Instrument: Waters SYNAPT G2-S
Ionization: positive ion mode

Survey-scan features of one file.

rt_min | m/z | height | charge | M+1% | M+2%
13.01 | 469.360 | 2.6e2 | - | - | -
13.07 | 197.125 | 4.3e2 | - | - | -
13.07 | 367.264 | 3.8e2 | - | - | -
13.07 | 221.149 | 3.8e2 | - | - | -
13.07 | 490.224 | 3.7e2 | - | - | -
13.07 | 275.162 | 3.3e2 | - | - | -
13.07 | 205.141 | 3.0e2 | - | - | -
13.10 | 69.987 | 5.0e2 | - | - | -
13.10 | 702.556 | 4.1e2 | - | - | -
13.10 | 368.272 | 3.1e2 | - | - | -
13.10 | 675.547 | 3.0e2 | - | - | -
13.14 | 610.203 | 4.9e2 | - | - | -
13.14 | 499.351 | 4.4e2 | - | - | -
13.14 | 225.109 | 4.2e2 | - | - | -
13.14 | 261.131 | 2.9e2 | - | - | -
13.14 | 326.380 | 2.9e2 | - | - | -
13.14 | 218.100 | 2.5e2 | - | - | -
13.17 | 703.517 | 4.6e2 | - | - | -
13.17 | 788.632 | 4.1e2 | - | - | -
13.17 | 138.060 | 3.2e2 | - | - | -
13.17 | 101.950 | 3.2e2 | - | - | -
13.20 | 701.434 | 4.9e2 | - | - | -
13.20 | 814.663 | 4.0e2 | - | - | -
13.20 | 670.586 | 4.0e2 | - | - | -
13.20 | 309.185 | 3.9e2 | - | - | -
13.20 | 233.072 | 3.8e2 | - | - | -
13.20 | 793.538 | 3.0e2 | - | - | -
13.20 | 467.239 | 2.9e2 | - | - | -
13.26 | 705.562 | 4.3e2 | - | - | -
13.26 | 263.235 | 3.7e2 | - | - | -
13.26 | 219.130 | 3.6e2 | - | - | -
13.26 | 775.617 | 3.1e2 | - | - | -
13.26 | 208.115 | 2.9e2 | - | - | -
13.29 | 483.381 | 4.9e2 | - | - | -
13.29 | 789.633 | 3.9e2 | - | - | -
13.29 | 421.358 | 3.1e2 | - | - | -
13.33 | 178.128 | 3.6e2 | - | - | -
13.33 | 127.080 | 3.4e2 | - | - | -
13.33 | 453.217 | 2.4e2 | - | - | -
13.36 | 523.351 | 3.8e2 | - | - | -
13.36 | 215.101 | 3.7e2 | - | - | -
13.36 | 677.529 | 3.2e2 | - | - | -
13.36 | 507.378 | 2.8e2 | - | - | -
13.39 | 125.084 | 4.3e2 | - | - | -
13.39 | 354.288 | 4.3e2 | - | - | -
13.39 | 607.378 | 3.9e2 | - | - | -
13.39 | 824.348 | 3.5e2 | - | - | -
13.39 | 460.205 | 2.5e2 | - | - | -
13.43 | 285.091 | 4.4e2 | - | - | -
13.43 | 72.930 | 4.2e2 | - | - | -
13.43 | 119.053 | 4.0e2 | - | - | -
13.43 | 149.088 | 3.6e2 | - | - | -
13.43 | 350.257 | 3.6e2 | - | - | -
13.43 | 721.535 | 3.1e2 | - | - | -
13.48 | 174.143 | 4.9e2 | - | - | -
13.48 | 135.072 | 4.9e2 | - | - | -
13.48 | 166.103 | 4.7e2 | - | - | -
13.48 | 182.133 | 4.5e2 | - | - | -
13.48 | 429.096 | 3.9e2 | - | - | -
13.48 | 99.048 | 3.7e2 | - | - | -
13.48 | 704.573 | 3.6e2 | - | - | -
13.48 | 191.088 | 3.6e2 | - | - | -
13.48 | 397.298 | 3.5e2 | - | - | -
13.48 | 147.073 | 3.3e2 | - | - | -
13.48 | 111.048 | 2.7e2 | - | - | -
13.48 | 142.984 | 2.3e2 | - | - | -
13.52 | 233.147 | 5.1e2 | - | - | -
13.52 | 469.337 | 4.9e2 | - | - | -
13.52 | 138.965 | 4.3e2 | - | - | -
13.52 | 123.070 | 4.2e2 | - | - | -
13.52 | 154.092 | 4.2e2 | - | - | -
13.52 | 796.648 | 3.9e2 | - | - | -
13.52 | 397.276 | 3.4e2 | - | - | -
13.52 | 396.214 | 3.2e2 | - | - | -
13.55 | 535.266 | 4.2e2 | - | - | -
13.55 | 641.392 | 4.2e2 | - | - | -
13.55 | 818.389 | 4.2e2 | - | - | -
13.55 | 441.364 | 4.0e2 | - | - | -
13.55 | 203.125 | 3.5e2 | - | - | -
13.55 | 415.327 | 3.2e2 | - | - | -
13.58 | 570.472 | 4.1e2 | - | - | -
13.58 | 621.396 | 4.0e2 | - | - | -
13.58 | 139.080 | 3.9e2 | - | - | -
13.58 | 245.148 | 3.9e2 | - | - | -
13.62 | 110.077 | 4.4e2 | - | - | -
13.62 | 154.128 | 4.0e2 | - | - | -
13.62 | 168.107 | 3.6e2 | - | - | -
13.62 | 133.069 | 3.4e2 | - | - | -
13.62 | 114.085 | 3.2e2 | - | - | -
13.62 | 579.550 | 2.9e2 | - | - | -
13.65 | 164.076 | 4.6e2 | - | - | -
13.65 | 68.042 | 4.4e2 | - | - | -
13.65 | 203.100 | 4.4e2 | - | - | -
13.65 | 731.546 | 4.0e2 | - | - | -
13.65 | 176.112 | 3.9e2 | - | - | -
13.65 | 430.396 | 3.7e2 | - | - | -
13.65 | 273.166 | 3.2e2 | - | - | -
13.65 | 700.581 | 3.0e2 | - | - | -
13.71 | 108.049 | 5.1e2 | - | - | -
13.71 | 377.330 | 4.9e2 | - | - | -
13.71 | 137.086 | 4.6e2 | - | - | -
13.71 | 455.346 | 4.5e2 | - | - | -
13.71 | 112.089 | 3.6e2 | - | - | -
13.71 | 703.533 | 2.7e2 | - | - | -
13.71 | 661.526 | 2.5e2 | - | - | -
13.74 | 121.056 | 3.6e2 | - | - | -
13.74 | 509.469 | 3.3e2 | - | - | -
13.74 | 676.540 | 3.3e2 | - | - | -
13.74 | 459.282 | 2.9e2 | - | - | -
13.77 | 467.382 | 4.5e2 | - | - | -
13.77 | 135.073 | 4.5e2 | - | - | -
13.77 | 140.989 | 4.4e2 | - | - | -
13.77 | 241.117 | 4.0e2 | - | - | -
13.77 | 138.060 | 3.9e2 | - | - | -
13.77 | 577.223 | 3.7e2 | - | - | -
13.77 | 367.267 | 3.3e2 | - | - | -
13.77 | 702.526 | 3.2e2 | - | - | -
13.77 | 479.285 | 2.5e2 | - | - | -
13.81 | 85.069 | 5.0e2 | - | - | -
13.81 | 656.559 | 4.8e2 | - | - | -
13.81 | 166.128 | 4.5e2 | - | - | -
13.81 | 132.049 | 4.5e2 | - | - | -
13.81 | 150.060 | 4.3e2 | - | - | -
13.81 | 283.078 | 3.8e2 | - | - | -
13.81 | 649.428 | 3.2e2 | - | - | -
13.81 | 234.168 | 2.2e2 | - | - | -
13.84 | 213.109 | 4.8e2 | - | - | -
13.84 | 250.175 | 4.6e2 | - | - | -
13.84 | 260.161 | 4.1e2 | - | - | -
13.84 | 259.165 | 4.0e2 | - | - | -
13.84 | 156.108 | 3.8e2 | - | - | -
13.84 | 159.060 | 3.8e2 | - | - | -
13.84 | 220.115 | 3.7e2 | - | - | -
13.84 | 258.145 | 3.6e2 | - | - | -
13.84 | 700.595 | 3.4e2 | - | - | -
13.84 | 311.294 | 3.2e2 | - | - | -
13.84 | 93.038 | 2.7e2 | - | - | -
13.90 | 146.065 | 4.6e2 | - | - | -
13.90 | 268.128 | 4.4e2 | - | - | -
13.90 | 169.103 | 4.4e2 | - | - | -
13.90 | 719.569 | 4.1e2 | - | - | -
13.90 | 133.079 | 4.1e2 | - | - | -
13.90 | 227.101 | 3.9e2 | - | - | -
13.90 | 162.071 | 3.8e2 | - | - | -
13.90 | 80.042 | 3.7e2 | - | - | -
13.90 | 147.085 | 3.1e2 | - | - | -
13.90 | 209.101 | 2.5e2 | - | - | -
13.93 | 194.099 | 3.5e2 | - | - | -
13.93 | 539.925 | 3.1e2 | - | - | -
13.93 | 222.169 | 2.5e2 | - | - | -
13.96 | 191.100 | 3.9e2 | - | - | -
14.00 | 154.092 | 3.8e2 | - | - | -
14.00 | 483.380 | 3.3e2 | - | - | -
14.00 | 233.152 | 2.1e2 | - | - | -
14.03 | 196.151 | 5.0e2 | - | - | -
14.03 | 220.153 | 4.5e2 | - | - | -
14.03 | 721.523 | 3.9e2 | - | - | -
14.03 | 350.259 | 3.5e2 | - | - | -
14.03 | 142.091 | 3.0e2 | - | - | -
14.06 | 670.584 | 3.9e2 | - | - | -
14.06 | 905.757 | 3.6e2 | - | - | -
14.06 | 975.809 | 3.0e2 | - | - | -
14.06 | 467.236 | 2.8e2 | - | - | -
14.12 | 297.219 | 3.7e2 | - | - | -
14.12 | 668.506 | 3.1e2 | - | - | -
14.12 | 192.082 | 2.9e2 | - | - | -
14.12 | 203.124 | 2.3e2 | - | - | -
14.15 | 721.543 | 3.7e2 | - | - | -
14.15 | 690.561 | 3.5e2 | - | - | -
14.15 | 369.355 | 3.0e2 | - | - | -
14.15 | 579.546 | 3.0e2 | - | - | -
14.15 | 397.300 | 2.8e2 | - | - | -
14.15 | 149.089 | 2.4e2 | - | - | -
14.19 | 526.408 | 4.7e2 | - | - | -
14.19 | 455.344 | 4.4e2 | - | - | -
14.19 | 256.128 | 4.2e2 | - | - | -
14.19 | 614.460 | 4.1e2 | - | - | -
14.19 | 309.184 | 3.5e2 | - | - | -
14.19 | 748.582 | 3.4e2 | - | - | -
14.19 | 815.668 | 3.2e2 | - | - | -
14.22 | 717.533 | 5.1e2 | - | - | -
14.22 | 684.600 | 4.0e2 | - | - | -
14.22 | 191.105 | 3.7e2 | - | - | -
14.22 | 593.365 | 3.7e2 | - | - | -
14.22 | 775.619 | 3.6e2 | - | - | -
14.22 | 327.200 | 3.2e2 | - | - | -
14.22 | 439.350 | 2.8e2 | - | - | -
14.25 | 745.564 | 5.1e2 | - | - | -
14.25 | 872.215 | 3.5e2 | - | - | -
14.25 | 752.601 | 3.2e2 | - | - | -
14.29 | 613.076 | 4.7e2 | - | - | -
14.29 | 684.224 | 4.5e2 | - | - | -
14.29 | 326.216 | 4.3e2 | - | - | -
14.29 | 203.101 | 4.2e2 | - | - | -
14.29 | 656.568 | 3.9e2 | - | - | -
14.29 | 565.325 | 3.9e2 | - | - | -
14.29 | 371.230 | 3.6e2 | - | - | -
14.29 | 627.238 | 3.4e2 | - | - | -
14.29 | 137.086 | 3.3e2 | - | - | -
14.29 | 787.614 | 2.6e2 | - | - | -
14.29 | 219.154 | 2.5e2 | - | - | -
14.34 | 496.433 | 5.0e2 | - | - | -
14.34 | 565.335 | 3.2e2 | - | - | -
14.38 | 262.178 | 4.1e2 | - | - | -
14.38 | 184.884 | 3.9e2 | - | - | -
14.38 | 327.080 | 3.5e2 | - | - | -
14.38 | 356.073 | 2.4e2 | - | - | -
14.40 | 232.807 | 5.1e2 | - | - | -
14.40 | 476.176 | 5.0e2 | - | - | -
14.40 | 993.815 | 4.2e2 | - | - | -
14.40 | 703.514 | 4.2e2 | - | - | -
14.40 | 455.322 | 3.8e2 | - | - | -
14.40 | 483.380 | 3.6e2 | - | - | -
14.40 | 793.566 | 3.5e2 | - | - | -
14.40 | 945.238 | 2.9e2 | - | - | -
14.40 | 776.617 | 2.5e2 | - | - | -
14.43 | 523.205 | 4.5e2 | - | - | -
14.43 | 1020.268 | 4.4e2 | - | - | -
14.43 | 490.224 | 4.0e2 | - | - | -
14.43 | 281.100 | 3.9e2 | - | - | -
14.43 | 824.354 | 3.5e2 | - | - | -
14.43 | 471.294 | 3.4e2 | - | - | -
14.43 | 840.682 | 2.6e2 | - | - | -
14.45 | 351.101 | 4.4e2 | - | - | -
14.45 | 731.556 | 3.9e2 | - | - | -
14.45 | 577.219 | 3.6e2 | - | - | -
14.45 | 178.128 | 3.5e2 | - | - | -
14.45 | 946.240 | 3.4e2 | - | - | -
14.45 | 394.880 | 3.3e2 | - | - | -
14.45 | 367.262 | 2.8e2 | - | - | -
14.46 | 114.085 | 4.1e2 | - | - | -
14.46 | 158.091 | 3.8e2 | - | - | -
14.46 | 599.462 | 3.7e2 | - | - | -
14.46 | 176.113 | 2.9e2 | - | - | -
14.49 | 241.065 | 4.8e2 | - | - | -
14.49 | 195.118 | 4.5e2 | - | - | -
14.49 | 158.957 | 3.4e2 | - | - | -
14.54 | 85.069 | 3.9e2 | - | - | -
14.54 | 453.220 | 2.9e2 | - | - | -
14.58 | 327.205 | 3.2e2 | - | - | -
14.61 | 82.007 | 4.8e2 | - | - | -
14.61 | 184.980 | 4.5e2 | - | - | -
14.61 | 104.947 | 4.2e2 | - | - | -
14.61 | 519.190 | 3.1e2 | - | - | -
14.64 | 140.955 | 4.8e2 | - | - | -
14.64 | 261.906 | 2.9e2 | - | - | -
14.64 | 272.878 | 2.7e2 | - | - | -
14.82 | 172.127 | 2.1e2 | - | - | -
14.82 | 135.920 | 2.0e2 | - | - | -
14.84 | 160.943 | 4.8e2 | - | - | -
14.84 | 138.983 | 3.5e2 | - | - | -
